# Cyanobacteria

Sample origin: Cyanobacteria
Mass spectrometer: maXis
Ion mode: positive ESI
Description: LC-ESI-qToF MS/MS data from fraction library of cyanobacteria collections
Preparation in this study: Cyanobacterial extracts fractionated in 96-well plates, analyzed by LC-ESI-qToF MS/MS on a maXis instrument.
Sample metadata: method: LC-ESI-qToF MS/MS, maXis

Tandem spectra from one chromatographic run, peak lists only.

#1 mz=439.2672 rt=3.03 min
<peaks>
165.0722[12];
171.1162[15];
183.1121[13];
211.1592[16];
222.1392[12];
265.1644[12];
267.1725[28];
279.1383[13];
286.1833[12];
299.2040[17];
311.1859[19];
327.1715[16];
328.1903[17];
339.1808[26];
343.2087[14];
357.1862[28];
358.1891[12];
361.2216[21];
371.1969[22];
389.2141[29];
401.2253[74];
407.2261[16];
416.1321[13];
432.1322[13];
436.2341[16];
436.3021[22];
437.2504[100];
437.3026[14]
</peaks>

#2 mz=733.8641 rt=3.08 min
<peaks>
160.9440[15];
239.9280[15];
245.9850[14];
254.1847[14];
255.9559[16];
273.1417[16];
276.8869[23];
278.8479[17];
278.8817[34];
279.8852[20];
280.8842[19];
306.2119[22];
321.1371[22];
355.9007[20];
361.9187[16];
363.1885[13];
376.1917[17];
378.9495[33];
379.9600[14];
380.9511[33];
405.9527[24];
407.9586[16];
437.2527[17];
441.2962[17];
481.2432[19];
701.8150[20];
731.8397[100];
732.3190[16]
</peaks>

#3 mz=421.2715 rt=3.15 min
<peaks>
137.0427[26];
159.0794[17];
159.1140[18];
176.1314[18];
200.1132[17];
201.1457[17];
209.1381[17];
217.0996[22];
219.1723[18];
226.1096[17];
228.0976[17];
244.1719[20];
259.0580[18];
273.1862[28];
274.1144[17];
280.1428[17];
291.0844[20];
293.7111[26];
302.1042[17];
305.1031[21];
330.1553[17];
331.1960[19];
337.0931[21];
351.1740[28];
357.2012[27];
361.2229[21];
419.2408[100];
419.2950[22]
</peaks>

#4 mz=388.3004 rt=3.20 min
<peaks>
121.0607[31];
139.0369[35];
149.0233[35];
152.1084[48];
159.1202[36];
162.1403[39];
165.1590[32];
166.1270[35];
167.0333[31];
175.9705[41];
176.9855[31];
194.1213[34];
203.1480[34];
234.1884[60];
241.1254[36];
248.2025[32];
253.1485[32];
258.1591[34];
264.1171[34];
309.1903[38];
345.2731[56];
355.6968[38];
358.2753[100];
359.2786[47];
362.7754[35];
373.1914[32];
385.2452[31];
386.1856[46]
</peaks>

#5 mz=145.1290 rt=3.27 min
<peaks>
52.9905[26];
103.0769[100];
103.0943[37];
103.9550[72];
104.0103[97];
105.9553[35];
107.0838[26];
109.1025[64];
112.1119[26];
114.9856[25];
115.0531[38];
115.0752[91];
115.9641[33];
116.0777[26];
117.0929[85];
118.8769[25];
119.0505[32];
121.0869[26];
121.9623[31];
121.9862[38];
122.0102[34];
127.1132[35];
127.9829[31];
129.1160[42];
130.0872[42];
131.9639[28];
133.9622[31];
138.1303[25]
</peaks>

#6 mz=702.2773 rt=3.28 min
<peaks>
124.0541[53];
219.1007[64];
224.2226[53];
313.1422[72];
323.0821[51];
323.1827[100];
339.0724[51];
349.1039[51];
379.1611[59];
397.1930[53];
449.2059[55];
457.1503[74];
458.2375[56];
461.9635[64];
483.2221[81];
501.6602[59];
520.1436[73];
520.1739[80];
531.2571[51];
540.2238[69];
543.1459[52];
612.7272[58];
630.2168[53];
640.2566[53];
657.8207[58];
672.2288[64];
674.2513[86];
685.2399[52]
</peaks>

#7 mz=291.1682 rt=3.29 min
<peaks>
60.8940[27];
115.0767[23];
131.0854[33];
142.1280[26];
145.1079[27];
158.1184[23];
160.1345[100];
165.0184[23];
175.1400[31];
196.9984[25];
197.9490[26];
198.0890[29];
199.0255[24];
213.1716[23];
219.0995[26];
225.1294[31];
230.9600[37];
232.1756[27];
264.1494[25];
271.1086[23];
272.8773[24];
273.2179[44];
276.1972[31];
280.1363[29];
288.2908[33];
289.1367[32];
289.1755[30];
289.2120[43]
</peaks>

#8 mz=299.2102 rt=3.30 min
<peaks>
97.0677[78];
107.0880[75];
133.1001[65];
136.9915[82];
156.0867[67];
162.9722[73];
163.0815[77];
163.1781[100];
167.9735[70];
170.9131[87];
172.1275[92];
181.0131[83];
185.1294[67];
211.0388[68];
227.1401[67];
233.2350[82];
234.0957[80];
235.1075[73];
240.1099[68];
244.1254[72];
257.2468[70];
260.0937[65];
263.1446[80];
265.0718[73];
276.0848[72];
278.1251[68];
280.7061[77];
283.0831[83]
</peaks>

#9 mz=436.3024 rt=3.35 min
<peaks>
119.0852[36];
136.0800[26];
155.0864[22];
156.0940[22];
173.0893[26];
199.1488[23];
200.1100[41];
228.1516[22];
229.1324[22];
239.0871[24];
242.1541[33];
268.1320[24];
282.1894[25];
283.1982[26];
294.0145[22];
323.2215[22];
350.1716[22];
363.2754[23];
371.2447[24];
375.7476[24];
378.7466[28];
381.2794[26];
406.2701[100];
413.2334[25];
416.3106[31];
432.9177[29];
433.2171[23];
433.2507[27]
</peaks>

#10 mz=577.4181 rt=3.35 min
<peaks>
133.1000[7];
184.0776[7];
222.1269[7];
231.1098[7];
240.1405[8];
249.0807[7];
258.1652[7];
277.1501[7];
290.2058[7];
297.1343[8];
299.7226[7];
300.1924[100];
301.1953[28];
305.1761[7];
323.1782[9];
324.1738[8];
374.1718[8];
377.2267[7];
379.1533[10];
386.1397[8];
387.1844[7];
387.2337[13];
387.7315[11];
421.7465[7];
475.2552[8];
496.7373[7];
497.2356[7];
561.2682[9]
</peaks>

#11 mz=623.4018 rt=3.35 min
<peaks>
88.0259[4];
149.1284[4];
171.1185[3];
181.1281[4];
247.1720[3];
291.1581[14];
292.1597[6];
301.1974[4];
305.1737[5];
305.2212[4];
307.1292[3];
320.0777[3];
321.2036[6];
323.1829[100];
324.1885[21];
344.2064[4];
349.1965[3];
350.1791[4];
390.9403[3];
458.8083[4];
478.2486[4];
498.2388[3];
508.1877[3];
509.3501[3];
551.3145[4];
607.2182[3];
620.3025[5];
621.4151[15]
</peaks>

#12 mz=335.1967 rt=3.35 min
<peaks>
68.8784[59];
95.0900[58];
111.0820[66];
113.0599[67];
129.0679[57];
131.0899[62];
137.1312[61];
143.0752[59];
149.0264[59];
151.1128[57];
156.0692[68];
169.1099[82];
175.1146[67];
177.0938[70];
213.1191[59];
215.1077[70];
217.1142[65];
232.1719[59];
234.1198[87];
238.1773[58];
277.0176[58];
285.2108[65];
287.1193[91];
298.1977[61];
299.1971[66];
317.1689[65];
333.1446[97];
333.2030[100]
</peaks>
